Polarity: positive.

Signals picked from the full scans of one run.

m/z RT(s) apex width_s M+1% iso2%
377.836 33 3.3e1 4 - -
491.744 33 2.9e1 6 - -
138.972 34 3.9e1 4 - -
341.809 35 3.3e1 4 - -
100.970 35 2.6e1 8 - -
125.965 36 6.5e1 15 - -
489.736 36 3.9e1 7 - -
161.967 36 3.7e1 7 - -
223.063 36 3.3e1 14 - -
386.833 36 4.8e1 12 - -
388.831 36 3.0e1 7 - -
297.079 37 8.5e1 16 33 24
147.942 37 8.2e1 4 - -
382.839 37 5.6e1 6 - -
386.839 37 4.3e1 7 - -
302.854 37 2.5e1 3 - -
343.808 38 2.9e1 5 - -
188.972 38 2.9e1 4 - -
138.974 38 5.0e1 5 - -
379.829 38 2.8e1 4 - -
485.732 38 2.6e1 5 - -
100.958 39 3.2e1 9 - -
341.814 39 2.9e1 3 - -
493.731 39 2.3e1 4 - -
149.934 39 5.5e1 3 - -
345.808 39 3.7e1 4 - -
159.966 39 3.0e1 7 - -
488.745 40 2.3e1 5 - -
413.865 42 8.0e1 4 - -
255.938 42 6.5e1 4 - -
318.873 42 5.9e1 4 - -
286.919 42 5.1e1 4 - -
100.025 42 4.7e1 5 - -
384.920 43 9.7e1 4 - -
560.830 43 9.7e1 4 - -
302.894 43 7.0e1 5 - -
614.824 43 5.6e1 4 - -
767.766 43 5.1e1 3 - -
348.861 43 4.7e1 4 - -
674.807 43 1.1e2 4 - -
656.843 43 1.1e2 3 - -
576.822 43 1.1e2 4 - -
430.855 43 1.0e2 4 - -
644.831 43 9.6e1 2 - -
655.849 43 7.8e1 2 - -
789.759 43 7.3e1 3 - -
542.870 43 6.8e1 3 - -
284.920 43 6.5e1 4 - -
726.774 43 6.4e1 3 - -
662.796 43 5.9e1 3 - -
268.947 43 5.9e1 4 - -
152.036 43 5.9e1 5 - -
637.802 43 5.8e1 2 - -
773.776 43 5.6e1 3 - -
682.792 43 5.6e1 4 - -
695.784 43 5.5e1 3 - -
110.679 43 5.3e1 3 - -
739.772 43 5.3e1 3 - -
903.739 43 5.1e1 3 - -
561.816 43 5.1e1 4 - -
617.805 43 4.9e1 4 - -
345.876 43 4.6e1 3 - -
844.737 43 4.5e1 3 - -
245.013 43 4.3e1 3 - -
110.765 43 3.8e1 3 - -
795.755 43 3.7e1 3 - -
764.763 43 3.6e1 3 - -
888.737 43 3.6e1 2 - -
974.692 43 3.2e1 3 - -
428.890 44 1.0e2 3 - -
530.853 44 1.0e2 4 - -
540.867 44 1.0e2 2 - -
314.914 44 9.9e1 3 - -
313.917 44 9.8e1 4 - -
690.785 44 8.5e1 3 - -
446.864 44 8.5e1 3 - -
676.790 44 8.0e1 4 - -
512.877 44 8.0e1 3 - -
592.802 44 7.9e1 3 - -
215.918 44 7.5e1 4 - -
170.066 44 7.5e1 5 - -
608.811 44 7.5e1 4 - -
630.813 44 7.4e1 3 - -
418.876 44 7.4e1 4 - -
427.897 44 7.3e1 4 - -
448.835 44 6.8e1 3 - -
562.814 44 6.8e1 4 - -
202.930 44 6.7e1 3 - -
746.770 44 6.5e1 4 - -
514.875 44 6.3e1 3 - -
705.782 44 6.2e1 3 - -
774.779 44 6.0e1 3 - -
745.769 44 6.0e1 3 - -
675.795 44 5.8e1 3 - -
716.771 44 5.3e1 3 - -
834.743 44 5.3e1 3 - -
783.743 44 5.1e1 2 - -
759.776 44 5.0e1 3 - -
748.772 44 4.9e1 3 - -
500.860 44 4.7e1 3 - -
731.783 44 4.7e1 2 - -
145.019 44 4.7e1 5 - -
736.779 44 4.7e1 3 - -
920.712 44 4.6e1 2 - -
867.726 44 4.6e1 3 - -
874.740 44 4.6e1 2 - -
153.032 44 4.6e1 4 - -
797.751 44 4.5e1 4 - -
633.812 44 4.4e1 3 - -
737.770 44 4.3e1 3 - -
999.693 44 3.1e1 4 - -
129.979 44 3.0e1 4 - -
218.909 44 8.9e1 4 - -
671.818 44 8.6e1 4 - -
816.760 44 8.3e1 2 - -
818.748 44 7.2e1 3 - -
466.855 44 6.0e1 4 - -
126.991 44 5.4e1 4 - -
810.746 44 5.3e1 3 - -
825.738 44 5.2e1 4 - -
811.736 44 5.1e1 3 - -
607.836 44 5.0e1 3 - -
876.726 44 5.0e1 3 82 -
792.739 44 5.0e1 3 - -
130.018 44 4.8e1 3 - -
830.750 44 4.6e1 3 - -
597.812 44 4.6e1 3 - -
300.895 44 4.4e1 3 - -
862.739 44 4.4e1 3 - -
841.742 44 4.1e1 3 - -
963.699 44 3.9e1 3 - -
653.794 44 3.7e1 3 - -
822.738 44 3.3e1 4 - -
417.869 45 9.1e1 4 - -
660.807 45 9.1e1 4 - -
804.751 45 7.4e1 4 - -
760.770 45 6.5e1 3 - -
730.794 45 4.7e1 3 - -
890.719 45 4.6e1 3 - -
1184.427 47 1.0e2 2 - -
1004.496 47 1.0e2 3 - -
994.531 48 1.0e2 3 - -
1332.370 48 9.7e1 2 - -
1106.465 48 9.6e1 3 - -
1334.369 48 9.0e1 2 - -
1338.369 48 8.8e1 3 - -
1354.348 48 7.7e1 3 - -
1085.476 48 7.5e1 3 - -
1284.396 48 1.0e2 2 - -
1086.483 48 9.8e1 3 - -
1390.333 48 9.1e1 3 - -
1076.496 48 8.9e1 3 - -
1070.495 48 8.6e1 4 - -
1097.494 49 7.4e1 3 - -
1081.500 49 1.0e2 2 - -
1351.354 49 8.3e1 7 - -
1335.377 50 1.0e2 4 - -
616.644 50 1.0e2 4 - -
1133.474 50 1.0e2 4 - -
815.665 50 6.9e1 5 - -
1069.535 51 8.7e1 4 - -
930.623 51 8.4e1 3 - -
104.404 51 8.1e1 2 - -
970.581 51 6.3e1 2 - -
131.051 51 4.3e1 6 - -
1321.457 51 4.1e1 3 - -
625.826 51 3.7e1 4 - -
252.969 51 1.0e2 4 - -
102.054 51 9.4e1 10 - -
362.877 51 8.1e1 4 - -
223.971 51 8.0e1 3 - -
324.920 51 7.6e1 3 - -
627.778 51 7.2e1 2 - -
1132.526 51 5.9e1 3 - -
766.677 51 5.4e1 4 - -
395.056 52 4.1e1 6 - -
524.876 52 3.5e1 3 - -
174.887 53 3.6e1 6 - -
353.077 53 6.5e1 3 - -
138.052 53 6.1e1 7 - -
642.966 53 4.3e1 5 - -
297.080 54 6.1e1 12 - -
302.024 54 5.4e1 5 - -
885.831 54 5.1e1 3 - -
683.932 54 1.0e2 2 - -
605.018 55 3.9e1 9 - -
992.969 55 5.0e1 3 - -
598.941 55 3.2e1 3 - -
143.033 55 3.0e1 5 - -
991.990 56 7.8e1 4 - -
247.045 56 6.9e1 6 - -
976.962 56 6.9e1 6 - -
134.043 56 6.7e1 12 - -
304.145 56 4.1e1 7 - -
727.963 56 3.9e1 2 - -
157.011 56 3.4e1 21 - -
149.063 56 2.6e1 4 - -
282.049 56 2.4e1 4 - -
856.078 56 8.5e1 6 - -
410.062 56 8.2e1 6 - -
115.037 56 3.8e1 8 - -
1465.974 56 3.3e1 4 - -
141.016 57 8.3e1 7 - -
249.033 57 7.4e1 9 - -
460.198 57 6.8e1 5 - -
179.048 57 6.5e1 7 - -
667.958 57 4.0e1 4 - -
769.081 57 3.9e1 4 - -
499.102 57 3.9e1 6 - -
631.995 57 3.0e1 4 - -
703.038 57 2.7e1 6 - -
555.127 58 1.0e2 4 - -
871.047 58 8.0e1 5 - -
665.944 58 5.1e1 3 - -
182.028 58 8.6e1 6 - -
462.179 58 5.6e1 5 - -
573.081 58 5.4e1 4 - -
304.149 58 4.9e1 6 - -
928.017 58 4.9e1 4 - -
189.035 58 4.4e1 6 - -
897.065 58 4.2e1 3 - -
873.043 58 4.1e1 3 - -
960.973 58 4.1e1 5 - -
964.981 58 3.5e1 4 - -
118.030 58 3.2e1 5 - -
596.920 58 3.1e1 4 - -
127.039 58 2.9e1 6 - -
1412.013 58 2.9e1 4 - -
802.132 59 1.1e2 4 - -
700.030 59 1.0e2 5 - -
795.139 59 9.8e1 3 - -
325.076 59 7.8e1 3 - -
570.099 59 7.6e1 5 - -
665.148 59 7.5e1 3 - -
899.042 59 7.3e1 4 38 -
132.047 59 7.1e1 6 - -
380.074 59 6.9e1 4 - -
938.997 59 6.7e1 6 44 -
275.996 59 6.3e1 3 - -
128.051 59 6.2e1 6 - -
929.015 59 5.8e1 4 - -
923.011 59 4.5e1 5 - -
340.078 59 4.1e1 6 - -
1038.947 59 4.1e1 5 - -
1403.028 59 4.1e1 2 - -
1414.008 59 4.1e1 3 - -
652.227 59 3.9e1 5 - -
934.008 59 3.8e1 3 - -
824.067 59 3.6e1 5 - -
652.038 59 3.5e1 5 - -
689.010 59 3.4e1 4 - -
640.046 59 3.1e1 6 - -
447.000 59 2.8e1 8 - -
460.023 59 1.0e2 7 30 -
664.112 59 1.0e2 7 - -
840.075 59 8.0e1 5 - -
839.072 59 8.0e1 6 - -
504.160 59 6.6e1 5 - -
482.102 59 6.6e1 5 - -
851.061 59 5.6e1 3 - -
684.061 59 5.3e1 4 - -
1426.010 59 4.7e1 6 - -
594.063 59 4.1e1 7 - -
545.114 59 3.8e1 3 - -
1039.919 59 3.4e1 6 103 -
982.978 59 3.3e1 5 - -
741.187 59 3.3e1 3 - -
1053.955 59 2.9e1 6 - -
184.016 60 7.2e1 5 - -
674.022 60 4.5e1 6 - -
573.089 60 4.4e1 4 - -
720.010 60 3.9e1 3 - -
149.060 60 3.5e1 4 - -
1374.026 60 3.5e1 5 - -
498.990 60 3.5e1 5 - -
641.039 60 3.4e1 6 - -
467.967 60 2.9e1 4 - -
124.038 60 2.8e1 5 - -
184.019 60 7.4e1 7 - -
685.996 60 6.9e1 3 - -
594.915 60 4.9e1 4 - -
665.963 60 4.8e1 3 - -
682.995 60 4.7e1 5 - -
304.143 60 4.5e1 6 - -
591.062 60 3.7e1 5 - -
452.997 60 3.5e1 7 - -
627.997 61 4.8e1 5 - -
464.011 61 4.7e1 3 - -
416.006 61 2.8e1 4 - -
129.017 61 4.2e1 15 - -
178.034 61 3.9e1 8 - -
177.044 62 7.2e1 7 - -
411.004 62 4.1e1 10 - -
203.968 62 2.8e1 7 - -
145.048 63 2.5e1 9 - -
531.052 64 3.9e1 5 - -
264.015 64 3.4e1 5 - -
160.949 64 2.8e1 11 - -
462.022 64 5.0e1 4 - -
535.049 64 4.5e1 4 - -
533.058 65 8.9e1 10 - -
382.970 65 5.5e1 5 - -
100.507 65 2.6e1 9 - -
312.984 65 2.4e1 4 - -
201.972 65 6.0e1 6 - -
271.970 65 5.4e1 5 - -
531.061 65 3.3e1 4 - -
382.842 65 2.8e1 3 - -
377.861 65 2.5e1 6 - -
298.084 66 4.2e1 7 - -
510.839 66 2.2e1 3 - -
182.958 66 4.1e1 6 - -
288.917 66 3.1e1 9 - -
149.021 67 2.4e1 7 - -
184.073 67 3.5e1 4 - -
535.058 67 3.2e1 4 - -
126.968 67 2.5e1 5 - -
169.973 68 5.7e1 11 - -
201.966 68 5.0e1 7 - -
394.987 68 3.6e1 4 - -
415.002 69 3.6e1 5 - -
303.993 69 2.8e1 7 - -
147.939 69 5.2e1 6 - -
323.974 69 3.2e1 5 - -
320.970 69 2.6e1 5 - -
291.013 69 2.4e1 3 - -
238.948 70 8.1e1 8 - -
450.848 70 5.4e1 7 - -
189.957 70 5.3e1 6 - -
185.969 70 5.1e1 3 - -
288.923 70 4.4e1 7 - -
190.949 70 3.9e1 8 - -
454.841 70 3.6e1 7 - -
393.978 70 3.2e1 6 - -
275.977 70 2.6e1 4 - -
303.934 70 2.5e1 4 - -
325.975 70 5.1e1 5 - -
449.847 70 5.1e1 9 - -
448.846 70 4.7e1 7 - -
183.963 70 4.4e1 6 - -
327.961 70 3.7e1 7 - -
247.035 70 3.6e1 5 - -
235.962 70 2.8e1 8 - -
491.858 70 2.7e1 3 - -
131.033 70 2.3e1 9 - -
157.976 70 2.3e1 8 - -
317.968 71 5.4e1 4 - -
281.049 71 5.3e1 18 - -
250.969 71 5.3e1 5 - -
451.844 71 3.6e1 4 - -
363.974 71 3.0e1 5 - -
252.961 71 2.8e1 7 - -
398.979 71 7.2e1 5 - -
250.964 71 5.3e1 6 - -
187.942 71 3.3e1 5 - -
188.973 71 2.8e1 5 - -
271.967 72 6.6e1 6 - -
172.975 72 4.9e1 19 - -
158.959 72 4.6e1 8 - -
377.858 72 3.6e1 3 - -
380.845 72 2.7e1 6 - -
116.951 73 3.6e1 4 - -
492.854 73 3.3e1 11 - -
161.968 73 2.6e1 4 - -
308.968 73 4.3e1 8 - -
381.841 73 2.3e1 8 - -
319.978 74 2.5e1 7 - -
142.961 74 3.0e1 14 - -
424.979 74 2.3e1 3 - -
271.971 75 1.0e2 8 - -
408.987 75 8.8e1 4 - -
278.961 75 8.1e1 3 - -
410.986 75 6.1e1 5 - -
406.981 75 6.0e1 3 - -
129.019 75 5.7e1 6 - -
275.972 75 4.3e1 7 - -
273.976 75 1.0e2 5 - -
376.968 75 3.8e1 4 - -
384.841 75 3.2e1 3 - -
113.022 75 2.8e1 9 - -
260.973 75 2.5e1 5 - -
281.047 76 6.9e1 12 - -
223.064 76 4.1e1 7 - -
386.838 76 3.2e1 5 - -
115.039 76 2.7e1 9 - -
144.964 76 2.7e1 4 - -
114.957 76 8.6e1 24 - -
148.062 77 3.5e1 5 - -
385.843 77 2.5e1 6 - -
271.967 77 6.8e1 7 - -
297.078 78 8.5e1 8 - -
303.995 78 2.2e1 8 - -
171.991 78 4.8e1 4 - -
685.986 78 4.8e1 4 - -
461.987 78 4.1e1 3 - -
119.091 78 3.4e1 3 - -
243.971 79 7.6e1 6 - -
130.084 79 6.6e1 2 - -
441.005 79 4.8e1 4 - -
149.932 79 4.1e1 3 - -
